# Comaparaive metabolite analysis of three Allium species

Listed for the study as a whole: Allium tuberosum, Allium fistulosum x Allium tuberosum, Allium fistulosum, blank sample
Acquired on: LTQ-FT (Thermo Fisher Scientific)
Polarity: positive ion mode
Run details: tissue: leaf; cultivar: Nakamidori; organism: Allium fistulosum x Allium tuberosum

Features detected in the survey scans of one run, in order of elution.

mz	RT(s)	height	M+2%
601.416	2724	4.2e4	-
551.426	2724	3.9e4	-
876.052	2726	2.5e4	-
464.124	2726	1.7e4	-
607.267	2726	1.7e4	-
280.249	2728	2.0e4	-
465.128	2731	9.1e4	-
537.159	2731	2.0e4	-
392.109	2731	1.7e4	-
540.940	2733	2.3e4	-
554.169	2733	2.2e4	-
812.422	2734	1.7e4	-
643.212	2734	1.6e4	-
378.029	2736	4.3e4	-
391.112	2738	9.0e4	-
485.266	2738	5.5e4	-
249.206	2738	2.6e4	-
540.605	2738	2.5e4	-
390.108	2739	2.9e4	-
753.513	2739	1.7e4	-
811.441	2739	1.6e4	-
832.574	2741	2.7e4	-
783.503	2741	2.2e4	-
628.185	2741	1.5e4	-
742.198	2743	1.7e4	-
933.615	2744	2.0e4	-
758.557	2744	1.9e4	-
463.138	2746	4.1e4	-
1103.709	2746	2.9e4	-
554.187	2746	1.5e4	-
753.538	2750	6.2e4	-
538.157	2751	2.2e4	-
464.125	2751	1.7e4	-
916.637	2751	1.5e4	-
1133.750	2753	4.0e4	-
915.586	2753	3.8e4	-
811.405	2753	3.7e4	-
810.876	2753	2.5e4	-
935.586	2753	2.1e4	-
944.071	2753	1.8e4	-
